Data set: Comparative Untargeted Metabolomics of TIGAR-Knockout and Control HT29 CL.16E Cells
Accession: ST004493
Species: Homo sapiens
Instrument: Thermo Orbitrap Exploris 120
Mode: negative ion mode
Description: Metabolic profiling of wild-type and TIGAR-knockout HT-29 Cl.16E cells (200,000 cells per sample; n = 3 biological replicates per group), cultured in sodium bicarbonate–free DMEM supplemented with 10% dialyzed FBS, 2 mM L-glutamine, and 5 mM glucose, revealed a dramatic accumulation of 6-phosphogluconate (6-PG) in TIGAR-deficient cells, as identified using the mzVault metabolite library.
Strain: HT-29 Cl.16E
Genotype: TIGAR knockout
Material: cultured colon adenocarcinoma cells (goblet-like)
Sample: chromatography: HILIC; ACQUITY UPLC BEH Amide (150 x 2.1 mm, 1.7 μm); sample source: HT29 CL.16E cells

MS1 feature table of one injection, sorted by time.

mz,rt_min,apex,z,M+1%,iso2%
513.087,3.70,7.8e5,-,-,-
82.030,3.70,7.7e5,-,-,-
173.082,3.70,7.0e5,-,-,-
316.096,3.70,6.1e5,-,-,-
154.947,3.70,4.7e5,-,-,-
219.045,3.70,4.7e5,-,-,-
261.055,3.71,3.3e6,-,-,-
345.087,3.71,3.0e6,1,20,-
255.992,3.71,2.6e6,-,-,-
286.050,3.71,2.2e6,-,-,-
126.020,3.71,1.8e6,-,-,-
157.025,3.71,1.6e6,-,-,-
129.019,3.71,8.6e5,-,-,-
334.018,3.71,7.5e5,-,-,-
131.035,3.71,6.9e5,-,-,-
240.043,3.71,6.7e5,-,-,-
307.024,3.71,6.0e5,-,-,-
301.052,3.71,5.9e5,-,-,-
92.928,3.71,5.2e5,-,-,-
327.067,3.71,5.1e5,-,-,-
127.051,3.71,4.7e5,-,-,-
87.009,3.71,5.0e6,-,-,-
504.087,3.71,1.7e6,-,-,-
463.096,3.71,1.7e6,-,-,-
342.024,3.71,1.4e6,-,-,-
461.081,3.71,1.4e6,-,-,-
423.048,3.71,1.2e6,-,-,-
387.060,3.71,1.1e6,-,-,-
259.013,3.71,1.1e6,-,-,-
246.062,3.71,1.1e6,-,-,-
469.141,3.71,1.1e6,-,-,-
328.046,3.71,1.0e6,-,-,-
123.902,3.71,9.0e5,-,-,-
234.010,3.71,6.8e5,-,-,-
249.019,3.71,6.7e5,-,-,-
110.036,3.71,6.0e5,-,-,-
333.050,3.71,5.7e5,-,-,-
303.067,3.71,5.6e5,-,-,-
654.029,3.72,6.1e6,1,47,56
369.178,3.72,5.2e6,1,19,-
118.066,3.72,3.7e6,-,-,-
125.016,3.72,3.3e6,-,-,-
187.072,3.72,3.2e6,-,-,-
464.080,3.72,2.9e6,-,-,-
352.027,3.72,2.8e6,-,-,-
452.992,3.72,2.8e6,-,-,-
200.024,3.72,2.0e6,-,-,-
291.041,3.72,1.9e6,-,-,-
490.965,3.72,1.5e6,-,-,-
266.034,3.72,1.5e6,-,-,-
435.029,3.72,1.5e6,-,-,-
472.001,3.72,1.4e6,-,-,-
310.141,3.72,1.4e6,-,-,-
326.904,3.72,1.3e6,-,-,-
195.041,3.72,1.3e6,-,-,-
339.199,3.72,1.3e6,-,-,-
127.013,3.72,1.3e6,-,-,-
322.115,3.72,1.3e6,-,-,-
373.101,3.72,1.2e6,-,-,-
325.185,3.72,1.2e6,-,-,-
432.023,3.72,1.1e6,-,-,-
195.051,3.72,1.1e6,-,-,-
328.901,3.72,1.1e6,-,-,-
437.026,3.72,1.0e6,-,-,-
215.056,3.72,1.0e6,-,-,-
209.057,3.72,1.0e6,-,-,-
659.025,3.72,9.9e5,-,-,-
497.995,3.72,9.2e5,-,-,-
473.998,3.72,8.7e5,-,-,-
191.997,3.72,8.6e5,-,-,-
399.107,3.72,8.5e5,-,-,-
358.070,3.72,8.5e5,-,-,-
288.073,3.72,8.4e5,-,-,-
311.169,3.72,8.3e5,-,-,-
491.964,3.72,8.2e5,-,-,-
132.868,3.72,8.1e5,-,-,-
439.220,3.72,7.8e5,-,-,-
309.043,3.72,7.8e5,-,-,-
191.024,3.72,7.8e5,-,-,-
344.075,3.72,7.6e5,-,-,-
356.093,3.72,7.0e5,-,-,-
257.042,3.72,6.5e5,-,-,-
342.166,3.72,6.5e5,-,-,-
358.109,3.72,6.5e5,-,-,-
561.168,3.72,6.3e5,-,-,-
485.092,3.72,6.1e5,-,-,-
259.077,3.72,5.8e5,-,-,-
155.029,3.72,5.6e5,-,-,-
302.065,3.72,4.7e5,-,-,-
652.033,3.72,4.3e6,1,45,-
376.080,3.72,2.8e6,-,-,-
203.087,3.72,2.8e6,-,-,-
185.022,3.72,2.7e6,-,-,-
454.989,3.72,2.3e6,1,17,37
212.030,3.72,2.0e6,-,-,-
200.025,3.72,1.8e6,-,-,-
397.072,3.72,1.2e6,-,-,-
270.073,3.72,1.2e6,-,-,-
378.077,3.72,1.2e6,-,-,-
200.022,3.72,1.0e6,-,-,-
309.101,3.72,9.9e5,-,-,-
284.045,3.72,9.6e5,-,-,-
252.063,3.72,9.4e5,-,-,-
240.063,3.72,8.8e5,-,-,-
489.967,3.72,8.5e5,-,-,-
186.077,3.72,8.2e5,-,-,-
114.056,3.72,8.1e5,-,-,-
405.154,3.72,7.9e5,-,-,-
256.236,3.72,7.8e5,-,-,-
267.054,3.72,6.4e5,-,-,-
236.007,3.72,5.7e5,-,-,-
74.025,3.72,6.2e6,-,-,-
113.036,3.72,5.6e6,-,-,-
137.016,3.72,4.7e6,1,13,30
258.055,3.72,3.8e6,1,19,10
199.030,3.72,3.5e6,-,-,-
98.025,3.72,2.7e6,-,-,-
182.032,3.72,2.1e6,-,-,-
104.035,3.72,2.0e6,-,-,-
84.045,3.72,1.7e6,-,-,-
201.027,3.72,1.7e6,-,-,-
202.037,3.72,1.4e6,-,-,-
139.026,3.72,1.4e6,-,-,-
100.934,3.72,1.2e6,-,-,-
257.089,3.72,8.6e5,-,-,-
307.974,3.72,8.4e5,-,-,-
103.004,3.72,8.3e5,-,-,-
495.998,3.72,7.9e5,-,-,-
270.054,3.72,7.7e5,-,-,-
642.074,3.72,7.6e5,-,-,-
399.069,3.72,7.5e5,-,-,-
166.062,3.72,7.5e5,-,-,-
314.083,3.72,6.3e5,-,-,-
287.054,3.72,6.2e5,-,-,-
155.046,3.72,5.0e5,-,-,-
125.900,3.72,4.9e5,-,-,-
114.020,3.72,4.7e5,-,-,-
213.017,3.73,3.0e6,-,-,-
238.025,3.73,2.6e6,-,-,-
377.066,3.73,2.2e6,-,-,-
116.051,3.73,2.1e6,-,-,-
226.092,3.73,1.9e6,-,-,-
400.101,3.73,1.9e6,-,-,-
215.014,3.73,1.8e6,-,-,-
257.988,3.73,1.6e6,-,-,-
136.892,3.73,1.2e6,-,-,-
274.050,3.73,1.2e6,-,-,-
277.096,3.73,1.1e6,-,-,-
259.040,3.73,1.1e6,-,-,-
242.078,3.73,1.1e6,-,-,-
488.969,3.73,1.0e6,-,-,-
232.925,3.73,8.6e5,-,-,-
346.117,3.73,8.1e5,-,-,-
110.025,3.73,7.6e5,-,-,-
262.050,3.73,7.5e5,-,-,-
167.046,3.73,7.4e5,-,-,-
226.028,3.73,6.8e5,-,-,-
506.102,3.73,6.7e5,-,-,-
492.962,3.73,6.1e5,-,-,-
196.995,3.73,6.0e5,-,-,-
262.059,3.73,5.9e5,-,-,-
304.107,3.73,5.6e5,-,-,-
453.996,3.73,5.2e5,-,-,-
155.012,3.73,5.1e5,-,-,-
442.142,3.73,5.1e5,-,-,-
272.055,3.73,5.0e5,-,-,-
230.044,3.73,4.8e5,-,-,-
162.958,3.73,4.7e6,-,-,-
398.104,3.73,4.3e6,-,-,-
134.047,3.73,2.3e6,-,-,-
371.104,3.73,2.0e6,-,-,-
342.078,3.73,1.5e6,-,-,-
305.056,3.73,1.1e6,-,-,-
300.068,3.73,1.1e6,-,-,-
240.022,3.73,9.4e5,-,-,-
348.133,3.73,8.0e5,-,-,-
208.935,3.73,7.4e5,-,-,-
169.026,3.73,5.4e5,-,-,-
278.045,3.73,5.2e5,-,-,-
402.089,3.73,4.6e5,-,-,-
307.086,3.73,4.6e5,-,-,-
210.033,3.74,6.0e6,1,18,-
72.993,3.74,4.2e6,-,-,-
105.019,3.74,1.5e6,-,-,-
212.068,3.74,1.5e6,-,-,-
260.024,3.74,1.4e6,-,-,-
159.030,3.74,8.7e5,-,-,-
425.123,3.74,7.7e5,-,-,-
347.055,3.74,7.0e5,-,-,-
141.019,3.74,6.5e5,-,-,-
224.093,3.74,5.8e5,-,-,-
550.092,3.74,5.1e5,-,-,-
244.130,3.74,5.0e5,-,-,-
295.086,3.74,5.0e5,-,-,-
255.088,3.74,4.6e5,-,-,-
229.083,3.74,5.7e6,-,-,-
245.078,3.74,4.9e6,1,10,-
185.057,3.74,3.0e6,-,-,-
200.036,3.74,2.6e6,-,-,-
215.068,3.74,2.2e6,-,-,-
375.144,3.74,8.8e5,-,-,-
204.088,3.74,8.7e5,-,-,-
165.067,3.74,7.0e5,-,-,-
402.143,3.74,4.9e5,-,-,-
190.036,3.75,1.1e6,-,-,-
176.057,3.75,7.9e5,-,-,-
141.067,3.75,7.1e5,-,-,-
371.997,3.75,6.4e5,-,-,-
130.015,3.75,6.1e5,-,-,-
141.031,3.75,5.0e5,-,-,-
188.056,3.75,4.7e5,-,-,-
168.067,3.75,4.6e5,-,-,-
349.057,3.75,3.0e6,1,16,40
270.110,3.75,7.6e5,-,-,-
206.049,3.75,7.1e5,-,-,-
449.080,3.75,5.7e5,-,-,-
196.025,3.75,4.9e5,-,-,-
237.092,3.76,4.2e6,-,-,-
72.993,3.76,3.4e6,-,-,-
227.961,3.76,3.3e6,-,-,-
306.083,3.76,1.8e6,-,-,-
145.014,3.76,1.6e6,-,-,-
116.051,3.76,1.3e6,-,-,-
257.078,3.76,1.1e6,-,-,-
491.170,3.76,1.0e6,-,-,-
464.171,3.76,7.3e5,-,-,-
322.141,3.76,7.2e5,-,-,-
384.991,3.76,7.2e5,-,-,-
165.991,3.76,6.4e5,-,-,-
335.081,3.76,5.0e5,-,-,-
178.842,3.76,4.6e5,-,-,-
150.017,3.76,1.7e6,-,-,-
295.034,3.76,1.6e6,-,-,-
382.995,3.76,9.8e5,-,-,-
209.950,3.76,7.5e5,-,-,-
288.120,3.77,4.0e6,1,15,-
183.066,3.77,2.8e6,-,-,-
185.994,3.77,1.6e6,-,-,-
306.049,3.77,1.0e6,-,-,-
194.997,3.77,9.0e5,-,-,-
208.029,3.77,6.0e5,-,-,-
117.019,3.77,2.6e6,-,-,-
321.064,3.77,1.9e6,1,22,-
430.084,3.77,1.1e6,-,-,-
168.981,3.77,8.3e5,-,-,-
176.986,3.77,5.7e5,-,-,-
72.009,3.77,4.1e6,-,-,-
313.023,3.77,1.8e6,-,-,-
279.053,3.77,1.4e6,-,-,-
226.083,3.77,7.3e5,-,-,-
239.004,3.77,5.9e5,-,-,-
102.020,3.78,5.6e5,-,-,-
434.214,3.78,5.2e5,-,-,-
113.024,3.78,5.0e5,-,-,-
162.042,3.78,2.7e6,1,9,-
355.162,3.78,2.0e6,1,20,-
601.328,3.78,1.5e6,1,28,-
281.249,3.78,1.2e6,-,-,-
256.040,3.78,1.2e6,-,-,-
132.030,3.78,1.2e6,-,-,-
440.085,3.78,4.7e5,-,-,-
119.017,3.79,4.8e6,-,-,-
214.029,3.79,2.8e6,-,-,-
537.084,3.79,1.1e6,1,23,-
304.072,3.79,7.9e5,-,-,-
171.041,3.79,4.7e5,-,-,-
287.046,3.79,4.6e5,-,-,-
252.018,3.79,5.4e5,-,-,-
579.130,3.80,9.8e5,1,21,-
325.038,3.80,8.6e5,-,-,-
153.067,3.80,7.2e5,-,-,-
143.046,3.80,6.5e5,-,-,-
601.112,3.80,5.6e5,-,-,-
510.084,3.80,5.2e5,-,-,-
580.114,3.80,2.0e6,1,17,-
272.035,3.80,1.4e6,-,-,-
149.036,3.80,1.1e6,-,-,-
246.050,3.80,6.8e5,-,-,-
517.071,3.80,6.4e5,-,-,-
96.960,3.80,5.6e5,-,-,-
516.086,3.81,5.6e6,1,18,8
180.078,3.81,3.8e6,-,-,-
154.966,3.81,2.1e6,-,-,-
164.955,3.81,1.9e6,-,-,-
149.046,3.81,1.9e6,-,-,-
113.036,3.81,1.3e6,-,-,-
181.062,3.81,7.4e5,-,-,-
112.006,3.81,7.0e5,-,-,-
326.022,3.81,6.8e5,-,-,-
279.029,3.81,6.2e5,-,-,-
139.051,3.81,5.5e5,-,-,-
602.096,3.81,5.4e5,-,-,-
172.025,3.81,5.0e5,-,-,-
125.036,3.81,2.5e6,1,8,-
183.968,3.81,1.9e6,-,-,-
112.052,3.81,1.7e6,-,-,-
581.098,3.81,8.8e5,-,-,-
221.067,3.81,7.6e5,-,-,-
80.965,3.81,6.7e5,-,-,-
137.072,3.81,6.4e5,-,-,-
348.003,3.81,5.3e5,-,-,-
122.976,3.81,4.8e5,-,-,-
203.067,3.82,3.8e6,1,9,-
152.516,3.82,9.6e5,-,-,-
218.103,3.82,6.1e6,1,9,-
162.056,3.82,5.2e6,-,-,-
157.037,3.82,1.6e6,-,-,-
328.023,3.82,1.3e6,-,-,-
243.062,3.82,1.1e6,-,-,-
258.110,3.82,9.7e5,-,-,-
318.131,3.82,6.3e5,-,-,-
76.970,3.82,5.7e6,-,-,-
111.020,3.82,3.5e6,1,4,-
287.052,3.82,3.3e6,1,10,-
295.024,3.82,2.6e6,1,10,-
112.961,3.82,2.1e6,-,-,-
97.004,3.82,6.1e5,-,-,-
193.986,3.83,1.0e6,-,-,-
136.965,3.83,8.5e5,-,-,-
173.057,3.83,6.0e5,-,-,-
168.992,3.83,5.5e5,-,-,-
260.016,3.83,4.9e5,-,-,-
89.024,3.83,4.7e6,-,-,-
135.945,3.83,1.2e6,-,-,-
187.072,3.83,6.1e5,-,-,-
334.035,3.84,9.8e5,-,-,-
298.070,3.84,8.5e5,-,-,-
74.025,3.84,5.7e5,-,-,-
504.086,3.85,2.6e6,1,19,8
142.051,3.85,4.6e5,-,-,-
185.057,3.86,2.0e6,-,-,-
133.014,3.86,6.5e5,-,-,-
135.030,3.86,2.7e6,-,-,-
164.955,3.86,1.8e6,-,-,-
112.052,3.86,1.4e6,-,-,-
190.037,3.86,6.1e5,-,-,-
183.066,3.86,5.1e5,-,-,-
141.067,3.86,4.7e5,-,-,-
75.009,3.86,6.8e5,-,-,-
112.961,3.87,2.1e6,-,-,-
165.019,3.87,9.2e5,-,-,-
239.962,3.87,5.2e5,-,-,-
171.066,3.88,3.3e6,1,8,-
116.035,3.88,1.1e6,-,-,-
127.076,3.88,1.0e6,-,-,-
154.947,3.88,8.9e5,-,-,-
194.906,3.88,8.2e5,-,-,-
116.929,3.88,8.2e5,-,-,-
98.025,3.88,1.1e6,-,-,-
242.044,3.88,7.6e5,-,-,-
215.104,3.88,6.1e5,-,-,-
162.958,3.89,5.7e6,-,-,-
119.017,3.89,5.2e6,-,-,-
218.103,3.90,2.8e6,-,-,-
199.036,3.90,2.4e6,-,-,-
540.084,3.90,1.2e6,1,23,-
352.045,3.90,5.4e6,1,13,4
134.895,3.90,1.9e6,-,-,-
329.093,3.90,1.4e6,1,13,-
153.008,3.90,1.1e6,-,-,-
329.006,3.90,1.0e6,-,-,-
74.025,3.90,6.6e5,-,-,-
240.063,3.90,5.6e5,-,-,-
258.547,3.90,5.4e5,-,-,-
152.996,3.90,4.9e5,-,-,-
370.162,3.91,6.1e5,-,-,-
89.025,3.91,2.7e6,-,-,-
76.970,3.91,6.0e6,-,-,-
119.017,3.91,5.1e6,-,-,-
519.086,3.91,2.7e6,1,15,9
110.025,3.91,9.3e5,-,-,-
305.033,3.91,8.8e5,-,-,-
164.955,3.92,2.0e6,-,-,-
112.961,3.92,2.0e6,-,-,-
215.067,3.92,2.4e6,1,11,-
187.098,3.92,1.2e6,-,-,-
139.051,3.92,4.7e5,-,-,-
305.034,3.93,9.0e5,-,-,-
243.028,3.93,1.0e6,-,-,-
185.057,3.93,7.6e5,-,-,-
128.035,3.94,3.1e6,-,-,-
89.024,3.94,3.4e6,-,-,-
183.967,3.94,1.8e6,-,-,-
158.009,3.94,1.4e6,-,-,-
112.052,3.94,1.2e6,-,-,-
185.965,3.94,7.2e5,-,-,-
74.025,3.94,6.9e5,-,-,-
115.004,3.94,6.0e5,-,-,-
515.102,3.95,8.1e5,1,27,-
112.961,3.95,1.8e6,-,-,-
305.054,3.95,9.4e5,-,-,-
164.955,3.96,1.8e6,-,-,-
112.052,3.96,1.4e6,-,-,-
181.006,3.96,1.3e6,-,-,-
327.027,3.96,1.1e6,-,-,-
306.041,3.97,1.3e6,-,-,-
245.043,3.98,1.0e6,-,-,-
154.947,3.98,7.8e5,-,-,-
228.028,3.99,1.3e6,-,-,-
239.059,3.99,1.3e6,-,-,-
